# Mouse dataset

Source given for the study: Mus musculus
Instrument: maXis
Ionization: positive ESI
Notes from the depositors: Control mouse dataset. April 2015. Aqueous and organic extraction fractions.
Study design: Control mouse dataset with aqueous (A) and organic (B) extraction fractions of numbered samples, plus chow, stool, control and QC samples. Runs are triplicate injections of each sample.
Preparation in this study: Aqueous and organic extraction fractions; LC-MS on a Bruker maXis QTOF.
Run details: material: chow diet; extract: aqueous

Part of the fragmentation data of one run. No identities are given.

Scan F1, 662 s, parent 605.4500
605.445 (3), 603.427 (3), 579.661 (3), 519.208 (3), 369.209 (3), 341.196 (9), 337.200 (11), 326.214 (19), 325.211 (100), 323.188 (8), 321.238 (3), 319.191 (4), 184.069 (5), 167.027 (3)

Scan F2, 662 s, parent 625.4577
623.029 (41), 622.029 (100), 605.451 (7), 558.013 (5), 541.012 (7), 540.005 (20), 477.988 (7), 475.993 (5), 455.987 (4), 413.975 (5), 393.974 (5), 325.207 (5), 321.226 (5), 303.213 (5)

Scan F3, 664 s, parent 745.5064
745.500 (100), 743.477 (17), 702.093 (11), 655.373 (12), 479.333 (9), 465.131 (17), 405.191 (10), 371.253 (10), 282.124 (9), 251.059 (9), 227.124 (9), 194.093 (10), 184.073 (27), 146.038 (9)

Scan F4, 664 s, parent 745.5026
745.504 (100), 743.476 (22), 713.912 (13), 658.305 (12), 558.007 (12), 459.713 (14), 384.190 (15), 354.114 (14), 337.169 (12), 249.067 (12), 218.089 (12), 185.081 (12), 184.075 (50), 138.141 (13)

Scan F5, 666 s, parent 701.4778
701.478 (100), 699.949 (14), 699.455 (11), 659.399 (9), 632.050 (7), 420.150 (7), 391.071 (7), 389.973 (8), 387.214 (19), 337.202 (10), 325.214 (7), 319.197 (15), 282.998 (7), 260.005 (7)

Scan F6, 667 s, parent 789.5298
789.523 (100), 787.591 (12), 787.515 (12), 756.414 (12), 603.517 (12), 540.163 (12), 532.670 (12), 481.187 (11), 435.122 (13), 429.911 (12), 422.806 (15), 422.507 (12), 200.137 (11), 184.075 (50)

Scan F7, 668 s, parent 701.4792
701.476 (100), 699.940 (23), 699.454 (14), 537.804 (11), 498.688 (16), 487.665 (10), 465.345 (13), 388.234 (11), 383.225 (10), 359.113 (9), 190.132 (9), 184.072 (19), 181.093 (10), 131.050 (11)

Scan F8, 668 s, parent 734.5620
653.275 (10), 645.025 (12), 588.955 (10), 588.178 (10), 574.984 (10), 503.616 (10), 466.140 (10), 438.195 (10), 319.201 (11), 264.261 (11), 222.146 (10), 187.025 (10), 185.162 (11), 184.072 (100)

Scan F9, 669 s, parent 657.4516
657.455 (100), 655.930 (24), 655.430 (36), 612.411 (12), 531.004 (11), 461.652 (11), 451.184 (15), 359.071 (12), 348.136 (13), 340.081 (11), 335.869 (10), 240.995 (11), 210.855 (10), 125.091 (12)

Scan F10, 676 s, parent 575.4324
573.409 (14), 573.310 (10), 405.195 (10), 390.182 (10), 355.221 (14), 338.207 (14), 337.206 (84), 325.091 (10), 320.206 (14), 320.164 (10), 319.192 (100), 313.205 (11), 301.208 (15), 295.200 (17)

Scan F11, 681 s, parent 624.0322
624.038 (4), 622.028 (100), 558.018 (4), 540.007 (15), 477.988 (3), 475.993 (4), 457.980 (2), 455.986 (2), 415.971 (2), 393.973 (4)

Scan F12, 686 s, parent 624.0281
624.037 (3), 622.029 (100), 558.016 (4), 541.012 (2), 540.005 (13), 477.992 (5), 475.991 (4), 455.986 (3), 415.972 (2), 393.971 (5)

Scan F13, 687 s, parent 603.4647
478.345 (6), 358.235 (6), 357.231 (23), 356.206 (7), 340.225 (24), 339.220 (100), 338.205 (24), 337.207 (32), 325.208 (19), 323.242 (6), 322.215 (17), 321.208 (69), 320.200 (14), 319.193 (31)

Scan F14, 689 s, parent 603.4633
358.234 (7), 357.231 (28), 355.205 (6), 341.218 (8), 340.222 (23), 339.220 (100), 338.206 (8), 337.209 (12), 325.211 (4), 322.214 (14), 321.211 (84), 320.194 (4), 319.194 (19), 248.238 (5)

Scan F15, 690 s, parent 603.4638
358.230 (5), 357.230 (33), 341.235 (8), 340.225 (26), 339.219 (100), 338.208 (16), 337.204 (29), 327.229 (6), 325.211 (7), 323.192 (5), 322.215 (17), 321.208 (71), 319.193 (24), 197.995 (7)

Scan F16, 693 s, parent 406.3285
361.331 (8), 357.233 (43), 340.221 (21), 339.218 (100), 337.198 (26), 335.217 (7), 323.227 (8), 322.212 (16), 321.209 (99), 319.193 (12), 317.197 (8), 184.076 (9), 178.927 (8), 104.108 (7)

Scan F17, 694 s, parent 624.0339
624.032 (4), 622.030 (100), 558.015 (3), 540.007 (12), 478.987 (2), 477.992 (7), 455.985 (2), 393.967 (4), 331.953 (2)

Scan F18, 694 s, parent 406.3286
362.250 (9), 358.232 (15), 357.227 (25), 341.223 (18), 340.264 (12), 340.225 (31), 339.220 (100), 322.213 (20), 321.211 (92), 319.199 (10), 269.043 (12), 243.128 (10), 193.121 (8), 167.037 (8)

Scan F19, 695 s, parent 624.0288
624.033 (3), 622.029 (100), 558.018 (5), 540.005 (16), 477.989 (5), 475.993 (5), 455.989 (3), 415.972 (3), 413.974 (3), 393.971 (3)

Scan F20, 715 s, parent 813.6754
716.483 (11), 673.636 (11), 629.523 (10), 628.118 (11), 615.142 (10), 544.819 (14), 537.984 (12), 501.256 (10), 442.187 (10), 438.191 (10), 367.267 (12), 328.084 (11), 203.178 (11), 184.073 (100)

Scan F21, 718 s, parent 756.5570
655.626 (8), 581.794 (8), 551.490 (9), 532.422 (9), 495.867 (10), 452.669 (10), 406.494 (12), 399.256 (9), 365.941 (10), 242.852 (8), 185.075 (9), 184.073 (100), 146.980 (14), 104.106 (10)

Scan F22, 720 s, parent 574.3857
574.386 (100), 476.809 (13), 474.318 (13), 429.919 (13), 419.087 (14), 385.154 (12), 374.865 (13), 371.152 (12), 332.086 (14), 315.047 (16), 300.872 (11), 275.980 (12), 268.875 (12), 232.103 (12)

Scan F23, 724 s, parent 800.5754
783.560 (11), 782.559 (11), 767.357 (10), 699.679 (9), 656.581 (11), 618.148 (8), 469.968 (8), 343.097 (7), 333.052 (7), 272.060 (7), 186.073 (7), 185.075 (11), 184.074 (100), 104.106 (8)

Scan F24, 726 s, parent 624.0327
624.033 (3), 622.029 (100), 558.015 (5), 540.005 (16), 477.990 (5), 475.992 (3), 457.989 (2), 455.986 (3), 415.971 (4), 413.979 (2), 393.969 (4), 331.954 (2)

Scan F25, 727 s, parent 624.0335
624.034 (3), 622.029 (100), 558.017 (6), 540.007 (11), 477.988 (5), 475.991 (3), 455.988 (4), 415.975 (2), 413.980 (2), 393.971 (3)

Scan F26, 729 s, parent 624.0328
624.024 (3), 622.029 (100), 558.014 (4), 540.005 (11), 477.989 (4), 475.990 (3), 455.989 (4), 415.969 (2), 413.981 (2), 393.971 (3)

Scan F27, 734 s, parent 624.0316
624.035 (4), 622.030 (100), 558.015 (3), 541.005 (3), 540.005 (14), 477.989 (6), 475.993 (3), 455.986 (3), 415.975 (2), 413.974 (2), 393.972 (2), 331.953 (2)

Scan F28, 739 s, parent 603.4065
603.406 (100), 601.040 (18), 538.307 (17), 511.277 (16), 458.118 (14), 410.888 (15), 398.886 (17), 390.229 (15), 346.100 (16), 332.946 (17), 329.188 (16), 322.999 (14), 257.022 (14), 123.078 (15)

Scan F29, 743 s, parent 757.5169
757.521 (22), 697.475 (4), 639.411 (5), 602.534 (3), 449.389 (3), 270.965 (4), 185.075 (4), 184.072 (100), 178.116 (3), 164.143 (4), 163.998 (4), 125.000 (4), 120.972 (3), 104.106 (4)

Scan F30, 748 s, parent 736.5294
736.532 (80), 734.770 (4), 734.563 (14), 733.478 (4), 644.899 (5), 572.509 (5), 496.349 (5), 478.312 (5), 282.281 (5), 266.180 (4), 185.076 (4), 184.074 (100), 146.984 (4), 125.004 (7)

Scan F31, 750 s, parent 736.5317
736.528 (49), 734.573 (7), 734.253 (4), 712.780 (4), 594.305 (4), 554.505 (5), 482.313 (4), 365.104 (5), 343.687 (4), 244.854 (5), 185.076 (6), 184.072 (100), 183.784 (4), 104.108 (4)

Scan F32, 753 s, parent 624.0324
624.034 (4), 622.029 (100), 558.013 (5), 541.005 (2), 540.006 (13), 477.991 (6), 475.991 (5), 455.983 (2), 393.969 (3), 331.950 (2)

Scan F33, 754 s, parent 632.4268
632.423 (100), 630.393 (31), 611.414 (43), 610.743 (29), 607.746 (30), 551.127 (28), 489.672 (30), 401.343 (30), 387.231 (31), 316.862 (29), 296.894 (35), 234.983 (33), 177.050 (27), 153.056 (34)

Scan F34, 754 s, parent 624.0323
624.035 (3), 622.029 (100), 558.016 (5), 541.012 (3), 540.005 (11), 477.990 (5), 475.992 (2), 455.987 (2), 415.970 (2), 393.971 (3), 331.953 (2)

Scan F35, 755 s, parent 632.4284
632.428 (100), 616.066 (9), 561.732 (9), 560.719 (9), 504.315 (11), 446.264 (9), 415.277 (9), 407.237 (10), 400.876 (9), 351.169 (9), 257.195 (11), 135.022 (11), 135.005 (11), 131.069 (9)

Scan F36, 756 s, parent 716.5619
713.471 (14), 554.505 (34), 537.502 (34), 536.501 (100), 534.487 (20), 518.492 (11), 516.474 (15), 283.284 (13), 282.276 (24), 272.258 (11), 264.267 (13), 263.251 (15), 262.252 (49), 184.073 (47)

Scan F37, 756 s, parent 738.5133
736.831 (14), 736.528 (36), 735.577 (14), 692.790 (11), 599.504 (15), 598.488 (25), 597.484 (94), 337.273 (10), 335.261 (11), 308.294 (10), 186.077 (12), 185.072 (13), 184.073 (100), 135.119 (11)

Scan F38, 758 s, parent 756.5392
619.475 (5), 551.480 (6), 491.788 (5), 442.940 (5), 439.788 (5), 439.266 (6), 423.092 (5), 325.170 (6), 185.075 (6), 184.073 (100), 146.979 (7), 136.050 (5), 133.088 (5), 124.998 (11)

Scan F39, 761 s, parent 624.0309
624.034 (3), 622.028 (100), 558.015 (4), 541.013 (2), 540.004 (15), 477.989 (7), 475.997 (3), 455.986 (4), 415.972 (3), 413.977 (4), 393.970 (3)

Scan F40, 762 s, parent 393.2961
393.296 (100), 374.203 (14), 331.175 (17), 304.015 (15), 302.978 (19), 287.826 (18), 281.170 (14), 217.957 (14), 198.990 (15), 184.984 (15), 184.069 (43), 166.066 (19), 124.998 (16), 115.036 (14)

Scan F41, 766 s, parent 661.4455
661.449 (100), 659.092 (8), 601.502 (8), 585.762 (8), 525.346 (8), 452.267 (9), 409.932 (8), 409.231 (8), 330.702 (9), 244.838 (7), 243.035 (7), 227.190 (7), 184.070 (10), 179.113 (8)

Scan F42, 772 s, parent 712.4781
712.477 (79), 693.974 (21), 574.485 (38), 573.486 (100), 516.462 (25), 352.853 (25), 313.267 (26), 262.253 (36), 233.224 (27), 206.139 (20), 184.068 (26), 181.050 (20), 162.079 (20), 87.063 (23)

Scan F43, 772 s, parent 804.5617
802.512 (8), 795.538 (8), 737.497 (8), 679.448 (9), 619.459 (9), 597.477 (8), 563.396 (8), 563.360 (8), 318.878 (8), 184.074 (100), 175.133 (10), 146.983 (9), 137.109 (8), 117.087 (10)

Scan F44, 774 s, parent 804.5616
804.552 (14), 802.524 (10), 744.461 (10), 621.456 (9), 620.476 (14), 619.460 (17), 597.498 (9), 447.296 (13), 233.175 (9), 185.072 (18), 184.073 (100), 163.145 (10), 157.124 (10), 146.984 (11)

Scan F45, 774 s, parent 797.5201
797.511 (100), 795.603 (17), 776.514 (12), 737.059 (13), 729.955 (13), 535.223 (12), 519.292 (27), 328.773 (13), 184.074 (87), 177.114 (14), 176.137 (13), 165.001 (13), 146.985 (17), 109.072 (12)

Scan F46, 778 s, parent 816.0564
816.054 (25), 814.552 (12), 814.462 (5), 795.168 (4), 760.585 (5), 673.517 (4), 627.385 (4), 485.953 (4), 447.278 (4), 404.755 (4), 220.037 (4), 185.077 (15), 184.073 (100), 146.983 (4)

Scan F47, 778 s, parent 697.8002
697.794 (100), 695.962 (13), 682.472 (14), 675.945 (16), 650.084 (19), 568.664 (13), 490.296 (17), 426.262 (14), 400.135 (15), 344.222 (16), 271.175 (14), 262.248 (15), 144.072 (15), 124.080 (16)

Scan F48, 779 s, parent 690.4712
690.469 (100), 688.795 (22), 674.463 (21), 672.171 (28), 491.453 (22), 484.152 (21), 419.041 (23), 409.780 (20), 389.246 (20), 365.098 (21), 300.089 (21), 299.169 (22), 188.101 (20), 184.075 (40)

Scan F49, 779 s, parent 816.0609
816.062 (18), 814.558 (15), 812.621 (3), 795.172 (6), 755.451 (3), 628.541 (3), 593.378 (3), 447.295 (3), 364.185 (3), 220.036 (14), 186.078 (5), 185.075 (9), 184.073 (100), 125.000 (7)

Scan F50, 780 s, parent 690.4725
690.468 (100), 668.408 (16), 649.679 (16), 527.164 (25), 483.797 (15), 483.754 (15), 367.226 (18), 347.780 (16), 331.239 (15), 187.025 (19), 184.071 (46), 167.120 (16), 166.133 (18), 108.078 (15)

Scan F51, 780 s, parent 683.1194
683.120 (100), 681.428 (10), 680.195 (9), 657.780 (9), 620.734 (9), 537.320 (11), 393.914 (9), 388.898 (10), 367.714 (8), 324.894 (9), 311.304 (8), 288.941 (9), 222.179 (10), 186.122 (10)

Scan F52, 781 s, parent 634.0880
634.088 (100), 516.335 (10), 361.175 (11), 342.898 (10), 308.036 (10), 289.141 (11), 284.815 (12), 233.026 (11), 211.098 (11), 177.159 (12), 166.131 (11), 159.109 (10), 147.115 (11), 135.003 (11)

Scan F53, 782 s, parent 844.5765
844.582 (100), 842.659 (11), 825.221 (8), 824.513 (8), 811.024 (9), 719.456 (8), 492.287 (9), 275.981 (10), 265.992 (10), 261.155 (8), 213.994 (9), 184.072 (28), 175.130 (8), 104.108 (8)

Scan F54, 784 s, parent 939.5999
939.602 (100), 937.735 (5), 937.671 (6), 804.538 (9), 778.545 (7), 746.469 (6), 684.354 (6), 683.363 (10), 660.350 (6), 659.370 (10), 621.472 (9), 576.494 (6), 470.283 (5), 120.091 (5)

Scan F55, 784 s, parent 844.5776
844.578 (100), 842.647 (5), 827.481 (4), 794.856 (5), 766.988 (4), 696.268 (4), 600.365 (4), 506.351 (6), 456.429 (4), 311.068 (4), 302.940 (4), 236.172 (4), 195.137 (5), 184.072 (29)

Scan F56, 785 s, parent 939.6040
939.603 (100), 937.291 (6), 936.719 (6), 935.733 (5), 849.658 (5), 804.543 (6), 771.575 (5), 684.348 (6), 683.388 (6), 660.366 (7), 659.346 (8), 603.547 (5), 333.216 (5), 305.973 (7)

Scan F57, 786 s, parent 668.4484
668.451 (100), 638.667 (8), 638.205 (9), 622.028 (11), 596.374 (8), 580.380 (9), 505.324 (16), 496.842 (9), 445.323 (9), 438.321 (9), 423.248 (8), 333.199 (11), 166.128 (9), 157.099 (9)

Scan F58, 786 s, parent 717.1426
717.143 (100), 697.471 (8), 697.429 (8), 540.513 (7), 498.324 (7), 487.798 (8), 437.234 (7), 311.255 (7), 281.236 (7), 264.274 (7), 184.072 (75), 175.151 (7), 161.128 (8), 136.120 (7)

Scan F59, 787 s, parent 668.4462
668.445 (100), 665.993 (12), 623.027 (13), 622.033 (18), 600.097 (11), 577.349 (11), 561.360 (11), 441.911 (11), 389.252 (16), 379.240 (11), 229.141 (12), 207.040 (10), 189.165 (10), 186.121 (11)

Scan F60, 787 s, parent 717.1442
717.141 (58), 577.517 (19), 576.502 (78), 575.502 (100), 537.504 (9), 475.077 (9), 313.265 (9), 307.272 (13), 306.278 (12), 263.233 (12), 240.236 (9), 239.237 (12), 184.072 (58), 117.090 (10)

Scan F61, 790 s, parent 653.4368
653.439 (100), 651.454 (19), 651.387 (10), 649.780 (11), 648.938 (13), 638.402 (13), 564.377 (14), 497.312 (12), 451.214 (10), 398.235 (13), 247.831 (12), 175.136 (10), 166.123 (11), 145.082 (11)

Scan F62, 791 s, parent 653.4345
653.435 (100), 651.455 (24), 651.191 (15), 639.447 (13), 638.687 (15), 638.409 (13), 633.823 (14), 582.828 (13), 497.844 (15), 373.745 (14), 304.688 (13), 215.135 (14), 142.942 (13), 115.077 (13)

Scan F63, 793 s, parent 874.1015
874.104 (100), 830.128 (7), 804.557 (11), 716.414 (5), 577.373 (5), 490.298 (6), 454.305 (7), 403.259 (5), 305.986 (6), 184.074 (14), 175.133 (5), 157.129 (6), 146.986 (13), 117.088 (5)

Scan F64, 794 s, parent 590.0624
590.063 (100), 588.439 (18), 587.552 (15), 587.035 (13), 411.268 (14), 389.238 (21), 365.109 (18), 351.740 (13), 331.207 (13), 245.225 (12), 211.043 (13), 186.120 (14), 108.085 (13), 95.085 (26)

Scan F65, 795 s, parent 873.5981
873.598 (100), 871.709 (6), 848.690 (5), 848.551 (5), 831.201 (5), 804.553 (6), 745.489 (5), 639.095 (5), 619.388 (9), 563.380 (5), 514.284 (6), 454.263 (4), 432.234 (5), 117.081 (4)

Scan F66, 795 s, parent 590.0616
590.068 (100), 587.103 (11), 556.026 (10), 491.330 (11), 465.909 (10), 459.927 (9), 439.238 (9), 403.771 (10), 380.237 (11), 367.283 (10), 333.234 (11), 307.834 (12), 163.150 (10), 163.011 (9)

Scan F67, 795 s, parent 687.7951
687.794 (100), 686.262 (7), 686.198 (13), 676.828 (10), 667.432 (9), 634.425 (8), 529.007 (8), 527.153 (11), 496.815 (8), 426.949 (7), 365.098 (8), 171.994 (9), 150.092 (8), 144.077 (8)

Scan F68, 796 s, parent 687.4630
687.459 (100), 685.887 (7), 685.466 (7), 673.079 (7), 670.407 (9), 483.307 (7), 352.218 (8), 331.210 (7), 308.165 (7), 195.797 (7), 195.149 (7), 157.113 (7), 124.076 (7), 117.088 (10)

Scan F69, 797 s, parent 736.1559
736.158 (39), 711.968 (6), 702.795 (6), 695.452 (7), 597.495 (12), 575.515 (6), 409.256 (9), 381.259 (6), 354.898 (6), 185.076 (16), 184.073 (100), 164.007 (7), 157.120 (7), 120.966 (8)

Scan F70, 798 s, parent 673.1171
673.115 (100), 671.482 (6), 671.414 (6), 670.458 (7), 670.232 (6), 669.453 (7), 658.832 (7), 652.950 (6), 648.467 (6), 525.278 (6), 505.341 (13), 403.239 (8), 365.104 (6), 215.148 (6)

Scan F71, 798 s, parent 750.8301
750.828 (100), 749.012 (46), 748.748 (17), 748.700 (13), 748.506 (58), 748.245 (13), 748.005 (21), 747.159 (20), 720.436 (14), 483.298 (13), 263.163 (14), 184.073 (67), 146.985 (14), 98.984 (13)

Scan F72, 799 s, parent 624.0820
624.081 (7), 622.029 (100), 558.017 (7), 541.010 (3), 540.006 (16), 477.986 (6), 475.995 (4), 455.992 (3), 415.967 (2), 393.973 (3), 351.960 (2)

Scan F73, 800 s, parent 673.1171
673.117 (100), 671.480 (5), 670.486 (5), 660.902 (6), 653.438 (5), 631.170 (5), 496.322 (6), 476.944 (5), 351.217 (7), 337.229 (6), 313.248 (5), 233.170 (6), 166.123 (7), 149.033 (5)

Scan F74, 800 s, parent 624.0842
624.085 (9), 622.029 (100), 558.018 (8), 541.008 (3), 540.007 (12), 477.988 (8), 475.993 (6), 455.989 (3), 415.974 (3), 413.977 (3), 393.969 (4)

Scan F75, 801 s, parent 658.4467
658.444 (100), 656.489 (10), 656.424 (15), 655.632 (9), 655.485 (30), 639.069 (10), 616.412 (9), 576.380 (10), 477.309 (13), 405.219 (12), 349.184 (9), 342.202 (9), 160.071 (11), 115.073 (13)

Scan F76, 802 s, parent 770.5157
770.513 (100), 752.616 (22), 752.576 (14), 751.878 (10), 590.547 (18), 572.536 (18), 535.321 (10), 505.324 (10), 263.257 (25), 262.251 (55), 233.172 (10), 184.074 (63), 135.114 (12), 117.091 (22)

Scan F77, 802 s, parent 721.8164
721.813 (100), 719.994 (12), 719.480 (21), 717.954 (9), 704.721 (9), 704.483 (9), 689.958 (10), 679.453 (9), 422.241 (9), 416.275 (9), 282.278 (14), 233.814 (11), 184.073 (85), 166.092 (9)

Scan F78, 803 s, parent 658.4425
658.441 (100), 656.926 (8), 656.690 (20), 656.491 (14), 656.426 (26), 655.984 (8), 655.478 (10), 379.248 (9), 362.227 (10), 234.182 (9), 157.124 (11), 117.090 (10), 108.084 (13), 94.066 (8)

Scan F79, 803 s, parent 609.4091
609.410 (100), 607.732 (7), 606.395 (8), 595.144 (7), 582.362 (8), 563.371 (9), 525.848 (7), 513.156 (7), 409.759 (7), 365.095 (7), 351.236 (8), 329.264 (8), 166.125 (7), 108.083 (14)

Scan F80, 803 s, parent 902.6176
902.620 (100), 898.561 (5), 895.241 (6), 542.925 (5), 461.199 (5), 397.223 (5), 389.247 (6), 371.920 (5), 305.985 (6), 286.985 (11), 233.175 (6), 197.094 (5), 175.136 (6), 111.114 (6)

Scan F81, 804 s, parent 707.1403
707.141 (100), 705.500 (7), 704.692 (9), 704.471 (7), 704.211 (6), 696.829 (7), 623.419 (7), 507.312 (7), 475.806 (7), 447.284 (9), 417.901 (6), 302.171 (6), 184.072 (26), 175.130 (8)

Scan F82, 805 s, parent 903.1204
903.125 (100), 901.224 (5), 895.754 (9), 878.587 (5), 828.368 (5), 819.263 (5), 745.930 (5), 621.421 (6), 603.529 (7), 602.527 (6), 532.675 (4), 502.339 (4), 361.198 (4), 125.091 (5)

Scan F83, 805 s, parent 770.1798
770.178 (100), 763.250 (10), 751.981 (10), 751.746 (15), 735.093 (11), 627.563 (16), 621.415 (10), 590.530 (18), 572.525 (16), 396.240 (10), 262.252 (34), 185.082 (10), 184.072 (71), 146.979 (11)

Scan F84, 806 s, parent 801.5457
801.547 (100), 800.046 (10), 799.867 (22), 799.529 (25), 799.264 (7), 799.013 (8), 745.481 (5), 621.489 (5), 521.308 (20), 388.250 (5), 373.188 (5), 184.075 (23), 146.980 (9), 115.072 (4)

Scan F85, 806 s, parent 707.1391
707.140 (100), 704.975 (7), 704.702 (10), 704.458 (8), 703.956 (8), 693.691 (4), 693.214 (5), 689.786 (5), 679.468 (5), 659.128 (4), 467.813 (8), 464.462 (4), 333.187 (6), 184.073 (14)

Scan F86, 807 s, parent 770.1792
770.177 (100), 768.593 (9), 751.740 (15), 592.562 (12), 590.546 (15), 574.555 (10), 572.540 (13), 447.282 (11), 417.275 (9), 263.254 (12), 262.253 (39), 247.048 (11), 184.074 (30), 146.980 (10)

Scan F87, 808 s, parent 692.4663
692.467 (100), 690.790 (7), 690.466 (7), 690.180 (8), 689.938 (6), 689.716 (8), 684.960 (6), 551.501 (9), 527.150 (6), 375.230 (6), 345.861 (6), 184.889 (6), 184.079 (10), 117.089 (9)

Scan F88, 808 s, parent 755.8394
755.840 (15), 185.075 (6), 184.073 (100)

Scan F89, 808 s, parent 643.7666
643.767 (100), 642.177 (10), 641.905 (8), 640.904 (5), 589.187 (6), 563.007 (5), 511.314 (7), 467.809 (5), 433.281 (5), 332.181 (5), 313.199 (7), 273.194 (5), 158.093 (5), 115.071 (7)

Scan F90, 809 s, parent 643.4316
643.432 (100), 641.916 (5), 641.479 (4), 641.411 (5), 631.175 (4), 621.410 (6), 607.400 (4), 494.984 (4), 418.241 (5), 389.251 (4), 292.229 (4), 233.169 (6), 175.128 (5), 137.106 (6)

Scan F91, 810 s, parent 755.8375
755.841 (16), 185.077 (2), 184.073 (100), 124.999 (2)
